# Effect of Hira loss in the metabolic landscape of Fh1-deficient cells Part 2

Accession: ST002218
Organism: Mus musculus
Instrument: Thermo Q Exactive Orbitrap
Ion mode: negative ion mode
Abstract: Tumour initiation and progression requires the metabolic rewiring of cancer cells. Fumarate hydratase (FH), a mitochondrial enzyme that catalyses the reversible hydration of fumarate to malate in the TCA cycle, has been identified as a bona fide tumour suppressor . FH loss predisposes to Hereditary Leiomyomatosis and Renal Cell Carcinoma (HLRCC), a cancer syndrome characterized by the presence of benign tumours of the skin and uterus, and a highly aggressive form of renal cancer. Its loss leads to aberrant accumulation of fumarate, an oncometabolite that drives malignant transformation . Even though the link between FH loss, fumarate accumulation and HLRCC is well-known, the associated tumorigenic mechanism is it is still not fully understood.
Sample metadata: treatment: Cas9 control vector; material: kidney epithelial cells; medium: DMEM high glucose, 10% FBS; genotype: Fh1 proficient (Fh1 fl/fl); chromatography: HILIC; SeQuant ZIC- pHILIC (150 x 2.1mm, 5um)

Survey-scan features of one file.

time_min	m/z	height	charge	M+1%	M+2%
1.37	481.258	1.1e5	-	-	-
1.37	359.281	9.9e4	-	-	-
1.37	195.139	9.9e4	-	-	-
1.37	838.525	9.6e4	-	-	-
1.39	269.140	8.4e5	1	19	-
1.39	135.067	6.2e5	-	-	-
1.39	325.166	2.8e5	-	-	-
1.39	343.322	2.6e5	-	-	-
1.39	98.813	2.2e5	-	-	-
1.39	207.139	2.0e5	-	-	-
1.39	235.072	1.9e5	-	-	-
1.39	281.176	1.7e5	-	-	-
1.39	71.014	1.1e5	-	-	-
1.39	285.271	1.0e5	-	-	-
1.39	443.229	9.8e4	-	-	-
1.39	593.274	9.2e4	-	-	-
1.41	524.279	6.4e5	1	33	-
1.41	429.080	5.5e5	1	30	-
1.41	480.310	3.7e5	1	30	-
1.41	209.155	3.6e5	-	-	-
1.41	522.284	3.5e5	-	-	-
1.41	427.234	3.0e5	-	-	-
1.41	526.295	2.8e5	-	-	-
1.41	216.106	2.6e5	-	-	-
1.41	409.237	2.3e5	-	-	-
1.41	498.290	2.1e5	-	-	-
1.41	604.327	2.0e5	-	-	-
1.41	265.181	1.9e5	-	-	-
1.41	223.134	1.9e5	-	-	-
1.41	571.290	1.9e5	-	-	-
1.41	435.252	1.8e5	-	-	-
1.41	329.234	1.8e5	-	-	-
1.41	313.275	1.5e5	-	-	-
1.41	568.363	1.4e5	-	-	-
1.41	229.145	1.3e5	-	-	-
1.41	224.057	1.3e5	-	-	-
1.41	467.279	1.2e5	-	-	-
1.41	425.219	1.2e5	-	-	-
1.41	267.161	1.1e5	-	-	-
1.41	407.221	9.6e4	-	-	-
1.43	584.358	9.1e5	1	31	-
1.43	500.279	8.0e5	1	25	-
1.43	433.218	8.0e5	-	-	-
1.43	102.064	5.1e5	-	-	-
1.43	478.294	4.1e5	1	30	-
1.43	211.134	2.8e5	-	-	-
1.43	464.315	2.8e5	-	-	-
1.43	569.274	2.1e5	-	-	-
1.43	199.134	1.8e5	-	-	-
1.43	344.174	1.7e5	-	-	-
1.43	412.242	1.7e5	-	-	-
1.43	494.253	1.5e5	-	-	-
1.43	322.166	1.5e5	-	-	-
1.43	477.168	1.4e5	-	-	-
1.43	203.129	1.3e5	-	-	-
1.43	372.161	1.2e5	-	-	-
1.43	580.326	1.2e5	-	-	-
1.43	303.145	1.2e5	-	-	-
1.43	300.088	1.2e5	-	-	-
1.43	215.129	1.1e5	-	-	-
1.45	452.279	2.0e5	-	-	-
1.45	373.143	1.9e5	-	-	-
1.45	202.091	1.8e5	-	-	-
1.45	462.300	1.7e5	-	-	-
1.45	307.167	1.5e5	-	-	-
1.45	474.235	1.3e5	-	-	-
1.45	221.082	1.2e5	-	-	-
1.45	233.191	1.1e5	-	-	-
1.45	565.350	9.3e4	-	-	-
1.45	311.223	9.2e4	-	-	-
1.47	436.284	4.2e5	1	26	-
1.47	381.204	2.7e5	-	-	-
1.47	542.347	2.4e5	-	-	-
1.47	166.040	2.0e5	-	-	-
1.47	438.300	1.8e5	-	-	-
1.47	450.263	1.7e5	-	-	-
1.47	498.263	1.6e5	-	-	-
1.47	227.129	1.5e5	-	-	-
1.47	262.145	1.4e5	-	-	-
1.47	375.159	1.3e5	-	-	-
1.47	540.331	1.3e5	-	-	-
1.47	219.187	1.1e5	-	-	-
1.49	554.311	6.9e5	1	28	-
1.49	528.294	2.2e5	-	-	-
1.49	502.295	2.1e5	-	-	-
1.49	167.038	2.0e5	-	-	-
1.49	355.177	1.9e5	-	-	-
1.49	201.023	1.8e5	-	-	-
1.49	448.308	1.7e5	-	-	-
1.49	475.171	1.6e5	-	-	-
1.49	606.341	1.3e5	-	-	-
1.49	153.092	1.3e5	-	-	-
1.49	151.076	1.1e5	-	-	-
1.51	238.109	5.7e5	-	-	-
1.51	211.098	4.3e5	-	-	-
1.51	353.161	2.5e5	-	-	-
1.51	251.129	2.4e5	-	-	-
1.51	167.108	2.3e5	-	-	-
1.51	351.034	2.3e5	-	-	-
1.51	217.087	2.2e5	-	-	-
1.51	185.118	1.7e5	-	-	-
1.51	163.076	1.6e5	-	-	-
1.51	223.098	1.6e5	-	-	-
1.51	198.077	1.6e5	-	-	-
1.51	386.183	1.5e5	-	-	-
1.51	317.179	1.4e5	-	-	-
1.53	171.103	1.0e6	-	-	-
1.53	188.075	8.7e5	-	-	-
1.53	633.377	2.9e5	-	-	-
1.53	285.126	2.1e5	-	-	-
1.53	225.113	1.9e5	-	-	-
1.53	197.082	1.8e5	-	-	-
1.53	159.103	1.6e5	-	-	-
1.53	191.129	1.3e5	-	-	-
1.53	257.140	1.2e5	-	-	-
1.53	211.061	1.0e5	-	-	-
1.53	152.072	8.8e4	-	-	-
1.53	167.071	8.7e4	-	-	-
1.56	227.093	3.3e5	-	-	-
1.56	378.242	3.3e5	-	-	-
1.56	199.098	3.2e5	-	-	-
1.56	226.108	2.8e5	-	-	-
1.56	301.121	2.8e5	-	-	-
1.56	187.098	2.5e5	-	-	-
1.56	173.118	2.4e5	-	-	-
1.56	297.171	2.1e5	-	-	-
1.56	254.698	2.1e5	-	-	-
1.56	217.108	2.0e5	-	-	-
1.56	229.108	2.0e5	-	-	-
1.56	231.088	1.9e5	-	-	-
1.56	155.071	1.8e5	-	-	-
1.56	213.113	1.7e5	-	-	-
1.56	241.108	1.6e5	-	-	-
1.56	243.124	1.6e5	-	-	-
1.56	223.109	1.6e5	-	-	-
1.56	181.087	1.5e5	-	-	-
1.56	269.103	1.5e5	-	-	-
1.56	149.061	1.4e5	-	-	-
1.56	173.082	1.4e5	-	-	-
1.56	245.103	1.4e5	-	-	-
1.56	235.098	1.4e5	-	-	-
1.56	201.113	1.2e5	-	-	-
1.56	257.103	1.2e5	-	-	-
1.56	227.990	1.1e5	-	-	-
1.56	209.082	1.1e5	-	-	-
1.56	283.119	1.1e5	-	-	-
1.56	271.119	9.5e4	-	-	-
1.56	125.061	9.4e4	-	-	-
1.58	188.093	9.7e5	-	-	-
1.58	156.067	3.6e5	-	-	-
1.58	157.051	3.0e5	-	-	-
1.58	306.077	2.9e5	-	-	-
1.58	243.088	2.5e5	-	-	-
1.58	131.071	2.5e5	-	-	-
1.58	187.061	2.2e5	-	-	-
1.58	170.082	2.1e5	-	-	-
1.58	138.086	2.0e5	-	-	-
1.58	421.215	2.0e5	-	-	-
1.58	142.051	1.9e5	-	-	-
1.58	111.009	1.9e5	-	-	-
1.58	258.146	1.6e5	-	-	-
1.58	240.124	1.4e5	-	-	-
1.58	194.082	1.1e5	-	-	-
1.58	189.113	1.1e5	-	-	-
1.58	185.046	1.0e5	-	-	-
1.60	140.072	9.0e5	-	-	-
1.60	84.009	6.7e5	-	-	-
1.60	184.061	4.7e5	-	-	-
1.60	394.171	3.9e5	1	28	-
1.60	201.077	3.9e5	-	-	-
1.60	153.072	3.1e5	-	-	-
1.60	366.166	2.7e5	-	-	-
1.60	217.119	2.5e5	-	-	-
1.60	215.093	2.5e5	-	-	-
1.60	281.059	1.9e5	-	-	-
1.60	187.109	1.8e5	-	-	-
1.60	311.114	1.7e5	-	-	-
1.60	90.971	1.6e5	-	-	-
1.60	82.070	1.1e5	-	-	-
1.62	176.039	6.6e5	-	-	-
1.62	310.130	5.5e5	-	-	-
1.62	205.064	3.5e5	-	-	-
1.62	201.088	2.6e5	-	-	-
1.62	329.125	1.5e5	-	-	-
1.62	99.009	1.3e5	-	-	-
1.62	191.020	9.7e4	-	-	-
1.64	128.035	1.0e6	-	-	-
1.64	244.119	3.3e5	-	-	-
1.64	189.077	1.8e5	-	-	-
1.64	242.104	1.8e5	-	-	-
1.64	229.072	1.5e5	-	-	-
1.64	119.035	1.4e5	-	-	-
1.64	173.046	1.4e5	-	-	-
1.66	187.007	5.7e5	1	9	-
1.66	80.965	3.1e5	-	-	-
1.66	147.030	2.7e5	-	-	-
1.66	308.058	2.5e5	-	-	-
1.66	117.056	2.1e5	-	-	-
1.66	146.082	1.6e5	-	-	-
1.66	78.919	1.1e5	-	-	-
